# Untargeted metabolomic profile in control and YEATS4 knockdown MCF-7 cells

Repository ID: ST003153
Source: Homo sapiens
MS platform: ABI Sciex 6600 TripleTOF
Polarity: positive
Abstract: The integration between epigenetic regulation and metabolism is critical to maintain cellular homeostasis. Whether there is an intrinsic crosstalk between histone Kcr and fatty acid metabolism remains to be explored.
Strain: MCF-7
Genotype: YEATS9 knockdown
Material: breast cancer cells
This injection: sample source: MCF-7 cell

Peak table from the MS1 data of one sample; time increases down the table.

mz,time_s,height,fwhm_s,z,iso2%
906.518,354,2.0e3,4,1,-
274.102,355,4.9e3,4,-,-
310.126,355,4.3e3,8,1,-
247.138,355,3.4e3,5,-,-
410.182,355,3.3e3,4,-,-
375.251,355,1.8e3,9,-,-
350.114,355,1.6e3,4,-,-
109.079,356,3.9e3,10,-,-
145.681,356,3.6e3,3,-,-
227.108,356,2.8e3,4,-,-
288.240,356,3.5e3,6,-,-
287.146,356,2.7e3,3,-,-
187.114,356,2.7e3,4,-,-
920.415,356,2.2e3,3,1,-
126.106,356,2.2e3,6,-,-
60.082,356,2.0e3,3,-,-
71.953,356,1.9e3,22,-,-
747.869,356,1.5e3,4,-,-
171.101,357,7.0e3,8,1,41
389.228,357,5.2e3,5,1,-
192.081,357,4.9e3,8,1,-
132.080,357,4.9e3,11,-,-
749.424,357,2.5e3,4,-,-
446.289,357,2.4e3,4,-,-
327.179,357,2.1e3,4,-,-
220.090,357,2.0e3,3,-,-
282.130,357,1.8e3,5,-,-
381.099,357,1.7e3,8,-,-
96.071,357,1.4e3,5,-,-
212.109,358,5.2e3,3,-,-
255.107,358,4.8e3,12,-,-
345.239,358,2.0e3,3,-,-
333.099,358,1.8e3,3,-,-
1156.505,358,1.6e3,3,-,-
257.099,358,1.4e4,3,-,-
123.059,358,8.5e3,13,-,-
190.125,358,3.7e3,5,-,-
317.157,358,1.4e3,5,-,-
882.946,359,2.4e3,3,2,-
277.107,359,1.6e3,4,-,-
136.066,360,4.5e3,10,-,-
229.126,360,2.7e3,7,-,-
200.047,360,2.1e3,5,-,-
571.368,360,1.9e3,3,1,-
439.160,360,1.7e3,3,-,-
620.833,360,1.6e3,4,2,-
176.134,360,1.5e3,3,-,-
83.063,360,1.4e4,5,-,-
93.047,360,8.0e3,5,1,-
95.063,360,6.9e3,4,-,-
81.047,360,3.7e3,6,-,-
185.030,360,3.6e3,7,-,-
82.054,360,2.5e3,6,-,-
422.122,360,2.2e3,4,-,-
138.107,360,2.1e3,5,-,-
368.106,360,1.9e3,4,-,-
284.171,360,1.7e3,4,-,-
371.330,360,1.6e3,24,-,-
704.222,360,1.5e3,4,-,-
194.039,360,1.5e3,4,-,-
301.161,360,1.5e3,10,-,-
467.157,361,1.3e4,2,1,-
483.131,361,7.2e3,4,1,12
230.088,361,2.8e3,3,-,-
740.356,361,2.7e3,4,2,-
252.153,361,2.1e3,3,-,-
250.997,361,2.0e3,9,-,-
227.111,361,1.7e3,4,-,-
108.058,361,1.5e3,4,-,-
118.090,362,1.4e4,4,-,-
380.164,362,5.9e3,4,-,-
816.475,362,2.6e3,4,3,-
816.314,362,2.6e3,7,3,-
101.062,362,9.9e3,2,-,-
464.136,362,5.0e3,3,-,-
457.163,362,3.7e3,3,-,-
616.218,362,2.8e3,3,-,-
100.078,362,2.5e3,5,-,-
756.350,362,2.1e3,4,-,-
338.060,362,1.9e3,3,-,-
213.131,362,1.6e3,6,-,-
979.368,362,1.6e3,5,-,-
344.196,362,1.6e3,3,-,-
714.278,363,5.5e3,3,-,-
721.248,363,5.0e3,4,-,-
873.332,363,3.1e3,4,-,-
980.373,363,1.7e3,4,-,-
627.202,363,1.7e3,6,-,-
355.087,363,1.4e3,4,-,-
189.094,364,1.3e4,4,-,-
802.319,364,1.0e4,3,1,-
663.266,364,6.4e3,3,-,-
125.003,364,6.0e3,5,-,-
673.764,364,6.0e3,3,-,-
618.236,364,4.4e3,5,-,-
442.147,364,4.2e3,5,-,-
942.396,364,4.0e3,4,-,-
747.298,364,3.9e3,2,-,-
610.207,364,3.1e3,7,-,-
699.254,364,3.0e3,4,-,-
606.241,364,2.9e3,4,-,-
971.391,364,2.7e3,3,-,-
371.334,364,2.0e3,5,-,-
621.758,364,2.0e3,3,-,-
273.105,364,1.6e3,5,-,-
277.093,364,1.5e4,4,2,-
361.224,364,1.4e4,4,-,-
526.218,364,1.1e4,3,-,-
794.831,364,9.5e3,2,-,-
1029.463,364,8.7e3,2,-,-
1067.422,364,8.4e3,3,1,-
336.098,364,7.9e3,9,-,-
240.108,364,7.4e3,4,-,-
655.277,364,7.0e3,2,-,-
956.375,364,6.1e3,2,1,26
541.229,364,5.6e3,4,-,-
919.880,364,5.3e3,2,-,-
922.893,364,4.6e3,2,-,-
340.114,364,4.2e3,4,-,-
749.801,364,3.6e3,4,-,-
408.660,364,3.4e3,4,-,-
818.293,364,3.3e3,3,-,-
269.108,364,2.9e3,4,-,-
369.075,364,2.6e3,14,-,-
854.344,364,2.4e3,3,-,-
875.356,364,2.3e3,2,-,-
593.214,364,2.3e3,4,-,-
751.293,364,2.0e3,4,-,-
1060.430,364,2.0e3,2,-,-
930.880,364,2.0e3,2,-,-
613.213,364,1.6e3,4,-,-
256.104,364,1.6e3,5,-,-
405.651,365,1.3e4,3,-,-
537.717,365,1.2e4,4,-,-
545.201,365,1.0e4,4,1,-
297.079,365,9.9e3,9,-,-
322.119,365,9.2e3,4,1,-
940.396,365,8.3e3,4,-,-
619.217,365,6.7e3,4,1,-
898.314,365,4.7e3,4,-,-
489.679,365,4.2e3,4,-,-
383.082,365,3.6e3,6,-,-
199.043,365,3.5e3,2,-,-
306.102,365,3.5e3,4,-,-
536.188,365,2.4e3,10,-,-
949.401,365,2.0e3,6,-,-
483.207,365,1.6e3,3,-,-
747.795,365,1.6e3,3,-,-
283.122,366,1.0e4,4,-,-
535.571,366,3.4e3,5,-,-
985.403,366,3.3e3,2,-,-
386.133,366,3.2e3,3,-,-
801.318,366,2.6e3,5,-,-
762.305,366,2.2e3,2,-,-
943.391,366,2.0e3,3,-,-
758.253,366,1.6e3,7,-,-
86.099,366,1.6e3,5,-,-
384.082,366,1.3e4,4,-,-
641.192,366,1.0e4,5,-,-
750.280,366,8.1e3,2,-,-
991.422,366,6.1e3,2,-,-
344.086,366,4.9e3,7,-,-
925.376,366,4.5e3,4,-,-
674.270,366,3.6e3,5,-,-
544.207,366,3.0e3,5,-,-
400.057,366,2.8e3,7,1,-
383.087,366,2.6e3,10,-,-
642.203,366,2.6e3,4,-,-
902.369,366,2.5e3,3,-,-
504.195,366,2.5e3,2,-,-
628.366,366,2.4e3,6,-,-
715.284,366,2.0e3,5,-,-
657.173,366,2.0e3,5,-,-
343.092,366,2.0e3,6,-,-
440.081,366,1.6e3,6,-,-
298.075,367,1.3e4,7,1,-
115.090,367,1.2e4,4,-,-
336.102,367,8.6e3,9,1,-
404.146,367,6.6e3,7,-,-
471.170,367,4.4e3,3,-,-
931.392,367,4.0e3,3,-,-
668.262,367,2.4e3,3,-,-
330.182,367,2.0e3,2,-,-
494.174,367,2.0e3,5,-,-
760.258,367,1.6e3,6,-,-
399.057,367,1.6e3,5,-,-
345.100,367,1.6e3,6,-,-
116.074,367,1.1e4,4,-,-
320.102,367,6.2e3,3,-,-
367.079,367,5.7e3,18,-,-
114.058,367,5.4e3,4,-,-
132.068,367,3.4e3,3,-,-
645.248,367,2.7e3,4,-,-
426.130,367,2.1e3,6,-,-
352.132,367,1.8e3,11,-,-
372.335,367,1.6e3,7,-,-
616.215,367,1.6e3,4,-,-
304.109,367,1.6e3,5,-,-
841.445,368,1.3e4,5,-,-
448.160,368,1.2e4,4,1,-
